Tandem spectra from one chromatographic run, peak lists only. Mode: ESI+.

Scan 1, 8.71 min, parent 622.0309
[m/z 119.087 intensiteit 3; m/z 125.992 intensiteit 4; m/z 138.889 intensiteit 4; m/z 166.123 intensiteit 3; m/z 178.025 intensiteit 4; m/z 204.087 intensiteit 4; m/z 250.920 intensiteit 3; m/z 251.096 intensiteit 3; m/z 266.964 intensiteit 3; m/z 268.989 intensiteit 5; m/z 269.894 intensiteit 3; m/z 287.946 intensiteit 7; m/z 289.939 intensiteit 8; m/z 322.242 intensiteit 3; m/z 331.964 intensiteit 3; m/z 337.015 intensiteit 3; m/z 349.958 intensiteit 6; m/z 358.953 intensiteit 3; m/z 360.930 intensiteit 3; m/z 371.019 intensiteit 3; m/z 393.965 intensiteit 6; m/z 411.977 intensiteit 3; m/z 415.978 intensiteit 5; m/z 434.009 intensiteit 4; m/z 436.153 intensiteit 4; m/z 436.961 intensiteit 3; m/z 457.985 intensiteit 3; m/z 466.721 intensiteit 3; m/z 474.903 intensiteit 3; m/z 539.968 intensiteit 4; m/z 540.006 intensiteit 11; m/z 557.666 intensiteit 3; m/z 589.489 intensiteit 3; m/z 598.881 intensiteit 3; m/z 619.496 intensiteit 4; m/z 622.030 intensiteit 100]

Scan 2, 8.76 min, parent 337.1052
[m/z 113.019 intensiteit 10; m/z 203.020 intensiteit 9; m/z 319.251 intensiteit 7; m/z 319.294 intensiteit 7; m/z 321.252 intensiteit 8; m/z 335.208 intensiteit 7; m/z 337.105 intensiteit 100]

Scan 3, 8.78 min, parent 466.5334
[m/z 109.102 intensiteit 4; m/z 110.106 intensiteit 4; m/z 123.116 intensiteit 5; m/z 127.040 intensiteit 4; m/z 152.061 intensiteit 8; m/z 169.023 intensiteit 5; m/z 179.983 intensiteit 6; m/z 182.038 intensiteit 3; m/z 201.989 intensiteit 4; m/z 215.177 intensiteit 3; m/z 217.067 intensiteit 3; m/z 217.186 intensiteit 3; m/z 217.951 intensiteit 3; m/z 239.059 intensiteit 4; m/z 268.034 intensiteit 3; m/z 270.320 intensiteit 5; m/z 310.219 intensiteit 3; m/z 315.993 intensiteit 3; m/z 318.082 intensiteit 6; m/z 318.129 intensiteit 4; m/z 321.048 intensiteit 6; m/z 326.779 intensiteit 6; m/z 339.133 intensiteit 5; m/z 352.186 intensiteit 4; m/z 353.722 intensiteit 5; m/z 365.912 intensiteit 4; m/z 367.782 intensiteit 3; m/z 389.244 intensiteit 3; m/z 392.790 intensiteit 5; m/z 394.010 intensiteit 3; m/z 415.137 intensiteit 6; m/z 423.258 intensiteit 6; m/z 427.063 intensiteit 3; m/z 428.091 intensiteit 4; m/z 452.361 intensiteit 5; m/z 466.538 intensiteit 100]

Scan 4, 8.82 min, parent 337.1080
[m/z 111.026 intensiteit 13; m/z 117.056 intensiteit 12; m/z 132.989 intensiteit 9; m/z 167.063 intensiteit 8; m/z 184.073 intensiteit 12; m/z 254.849 intensiteit 15; m/z 256.891 intensiteit 11; m/z 257.747 intensiteit 6; m/z 265.273 intensiteit 5; m/z 267.135 intensiteit 11; m/z 279.266 intensiteit 10; m/z 291.850 intensiteit 16; m/z 296.328 intensiteit 14; m/z 298.307 intensiteit 28; m/z 317.135 intensiteit 8; m/z 329.265 intensiteit 11; m/z 334.902 intensiteit 8; m/z 335.219 intensiteit 24; m/z 337.106 intensiteit 100]

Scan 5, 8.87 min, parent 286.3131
[m/z 89.059 intensiteit 13; m/z 141.004 intensiteit 12; m/z 145.125 intensiteit 8; m/z 218.145 intensiteit 10; m/z 221.161 intensiteit 7; m/z 228.893 intensiteit 21; m/z 233.905 intensiteit 10; m/z 238.890 intensiteit 10; m/z 245.084 intensiteit 7; m/z 251.912 intensiteit 11; m/z 261.896 intensiteit 12; m/z 262.891 intensiteit 13; m/z 263.903 intensiteit 26; m/z 266.861 intensiteit 9; m/z 268.262 intensiteit 18; m/z 279.910 intensiteit 19; m/z 281.903 intensiteit 8; m/z 283.300 intensiteit 8; m/z 284.302 intensiteit 36; m/z 286.309 intensiteit 100]

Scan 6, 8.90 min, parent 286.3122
[m/z 85.099 intensiteit 46; m/z 95.076 intensiteit 56; m/z 133.972 intensiteit 33; m/z 151.057 intensiteit 51; m/z 191.124 intensiteit 47; m/z 201.112 intensiteit 100; m/z 228.896 intensiteit 30; m/z 233.916 intensiteit 35; m/z 238.882 intensiteit 42; m/z 239.856 intensiteit 56; m/z 243.284 intensiteit 47; m/z 251.913 intensiteit 58; m/z 256.916 intensiteit 44; m/z 261.870 intensiteit 35; m/z 263.910 intensiteit 65; m/z 283.903 intensiteit 37; m/z 284.293 intensiteit 21]

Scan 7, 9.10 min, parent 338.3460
[m/z 83.083 intensiteit 16; m/z 95.085 intensiteit 13; m/z 100.079 intensiteit 12; m/z 107.088 intensiteit 14; m/z 125.072 intensiteit 14; m/z 125.099 intensiteit 20; m/z 134.102 intensiteit 9; m/z 137.137 intensiteit 11; m/z 139.149 intensiteit 16; m/z 142.124 intensiteit 13; m/z 144.140 intensiteit 13; m/z 152.100 intensiteit 12; m/z 155.039 intensiteit 12; m/z 184.167 intensiteit 10; m/z 204.883 intensiteit 13; m/z 234.162 intensiteit 16; m/z 246.898 intensiteit 16; m/z 254.249 intensiteit 15; m/z 254.289 intensiteit 13; m/z 256.834 intensiteit 9; m/z 273.842 intensiteit 7; m/z 282.276 intensiteit 13; m/z 284.822 intensiteit 12; m/z 296.325 intensiteit 7; m/z 303.320 intensiteit 13; m/z 315.042 intensiteit 9; m/z 316.758 intensiteit 12; m/z 316.922 intensiteit 7; m/z 321.251 intensiteit 16; m/z 321.287 intensiteit 10; m/z 335.104 intensiteit 6; m/z 338.343 intensiteit 100]

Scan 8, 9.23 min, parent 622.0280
[m/z 116.913 intensiteit 4; m/z 150.128 intensiteit 9; m/z 167.033 intensiteit 7; m/z 175.135 intensiteit 6; m/z 200.127 intensiteit 4; m/z 202.982 intensiteit 4; m/z 212.915 intensiteit 6; m/z 233.171 intensiteit 7; m/z 241.935 intensiteit 5; m/z 246.922 intensiteit 11; m/z 247.939 intensiteit 8; m/z 267.948 intensiteit 4; m/z 270.011 intensiteit 5; m/z 274.927 intensiteit 5; m/z 287.946 intensiteit 12; m/z 288.928 intensiteit 4; m/z 290.926 intensiteit 5; m/z 299.214 intensiteit 5; m/z 309.949 intensiteit 5; m/z 321.176 intensiteit 5; m/z 330.940 intensiteit 4; m/z 337.210 intensiteit 4; m/z 341.311 intensiteit 5; m/z 351.966 intensiteit 7; m/z 352.949 intensiteit 7; m/z 393.968 intensiteit 5; m/z 455.979 intensiteit 6; m/z 456.411 intensiteit 5; m/z 459.747 intensiteit 7; m/z 460.276 intensiteit 5; m/z 477.974 intensiteit 9; m/z 539.538 intensiteit 4; m/z 540.023 intensiteit 9; m/z 590.471 intensiteit 4; m/z 619.397 intensiteit 9; m/z 622.029 intensiteit 100]

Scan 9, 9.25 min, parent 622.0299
[m/z 87.045 intensiteit 7; m/z 126.056 intensiteit 3; m/z 130.049 intensiteit 3; m/z 131.957 intensiteit 4; m/z 132.090 intensiteit 3; m/z 136.824 intensiteit 4; m/z 141.106 intensiteit 3; m/z 148.095 intensiteit 3; m/z 182.973 intensiteit 3; m/z 206.147 intensiteit 4; m/z 235.160 intensiteit 4; m/z 236.165 intensiteit 4; m/z 245.939 intensiteit 4; m/z 246.928 intensiteit 4; m/z 247.934 intensiteit 3; m/z 257.241 intensiteit 4; m/z 282.220 intensiteit 3; m/z 289.887 intensiteit 3; m/z 329.959 intensiteit 9; m/z 331.955 intensiteit 9; m/z 341.281 intensiteit 4; m/z 352.943 intensiteit 4; m/z 377.244 intensiteit 3; m/z 393.872 intensiteit 3; m/z 411.253 intensiteit 3; m/z 415.968 intensiteit 4; m/z 475.995 intensiteit 7; m/z 477.978 intensiteit 3; m/z 495.993 intensiteit 4; m/z 540.007 intensiteit 7; m/z 573.351 intensiteit 4; m/z 575.373 intensiteit 3; m/z 603.039 intensiteit 4; m/z 619.366 intensiteit 16; m/z 620.381 intensiteit 3; m/z 622.030 intensiteit 100]

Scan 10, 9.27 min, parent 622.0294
[m/z 81.032 intensiteit 5; m/z 87.050 intensiteit 7; m/z 99.066 intensiteit 5; m/z 157.124 intensiteit 4; m/z 161.981 intensiteit 4; m/z 168.003 intensiteit 4; m/z 177.116 intensiteit 4; m/z 182.048 intensiteit 4; m/z 185.157 intensiteit 3; m/z 201.971 intensiteit 3; m/z 204.081 intensiteit 4; m/z 206.132 intensiteit 4; m/z 226.980 intensiteit 4; m/z 246.930 intensiteit 5; m/z 249.911 intensiteit 4; m/z 264.270 intensiteit 4; m/z 269.939 intensiteit 6; m/z 270.930 intensiteit 4; m/z 291.933 intensiteit 4; m/z 296.248 intensiteit 4; m/z 333.938 intensiteit 4; m/z 381.279 intensiteit 4; m/z 391.984 intensiteit 5; m/z 415.985 intensiteit 4; m/z 416.951 intensiteit 3; m/z 455.994 intensiteit 5; m/z 477.994 intensiteit 8; m/z 501.400 intensiteit 4; m/z 504.988 intensiteit 5; m/z 539.948 intensiteit 3; m/z 540.018 intensiteit 12; m/z 556.885 intensiteit 5; m/z 558.007 intensiteit 4; m/z 619.368 intensiteit 17; m/z 619.427 intensiteit 5; m/z 622.034 intensiteit 100]

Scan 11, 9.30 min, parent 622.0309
[m/z 81.027 intensiteit 3; m/z 87.044 intensiteit 3; m/z 112.121 intensiteit 3; m/z 119.085 intensiteit 4; m/z 173.121 intensiteit 5; m/z 206.140 intensiteit 3; m/z 216.168 intensiteit 3; m/z 227.994 intensiteit 3; m/z 241.955 intensiteit 3; m/z 242.287 intensiteit 3; m/z 258.283 intensiteit 3; m/z 271.951 intensiteit 2; m/z 287.951 intensiteit 3; m/z 290.933 intensiteit 3; m/z 299.009 intensiteit 2; m/z 329.958 intensiteit 3; m/z 331.968 intensiteit 4; m/z 341.197 intensiteit 2; m/z 365.364 intensiteit 4; m/z 411.966 intensiteit 3; m/z 413.951 intensiteit 4; m/z 415.977 intensiteit 3; m/z 419.233 intensiteit 3; m/z 456.005 intensiteit 4; m/z 476.004 intensiteit 3; m/z 477.990 intensiteit 5; m/z 494.036 intensiteit 4; m/z 540.000 intensiteit 9; m/z 558.004 intensiteit 2; m/z 565.086 intensiteit 3; m/z 591.363 intensiteit 3; m/z 618.413 intensiteit 4; m/z 619.367 intensiteit 8; m/z 619.442 intensiteit 4; m/z 619.487 intensiteit 11; m/z 622.029 intensiteit 100]

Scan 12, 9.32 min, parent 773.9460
[m/z 119.088 intensiteit 4; m/z 126.055 intensiteit 13; m/z 137.098 intensiteit 4; m/z 138.057 intensiteit 5; m/z 144.068 intensiteit 6; m/z 168.067 intensiteit 6; m/z 175.149 intensiteit 4; m/z 177.130 intensiteit 6; m/z 184.025 intensiteit 4; m/z 184.076 intensiteit 100; m/z 185.084 intensiteit 6; m/z 186.080 intensiteit 8; m/z 204.087 intensiteit 17; m/z 252.274 intensiteit 5; m/z 264.272 intensiteit 24; m/z 265.280 intensiteit 8; m/z 266.277 intensiteit 6; m/z 274.092 intensiteit 17; m/z 292.101 intensiteit 15; m/z 332.308 intensiteit 4; m/z 339.308 intensiteit 4; m/z 366.142 intensiteit 27; m/z 385.276 intensiteit 10; m/z 386.276 intensiteit 6; m/z 548.541 intensiteit 13; m/z 566.546 intensiteit 10; m/z 628.545 intensiteit 8; m/z 629.552 intensiteit 18; m/z 630.561 intensiteit 8; m/z 631.552 intensiteit 6; m/z 636.555 intensiteit 7; m/z 637.560 intensiteit 15; m/z 710.588 intensiteit 5; m/z 711.602 intensiteit 8; m/z 756.551 intensiteit 8; m/z 770.565 intensiteit 20]

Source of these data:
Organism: Mus musculus
Acquired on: Bruker impact HD (Q-TOF)
Preparation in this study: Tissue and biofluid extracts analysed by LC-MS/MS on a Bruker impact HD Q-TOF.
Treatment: saline (vehicle control)
Time: embryonic day 17.5
Material: fetal brain
Title: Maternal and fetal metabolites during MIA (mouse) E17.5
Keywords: Microbiome, pregnancy, fetomaternal
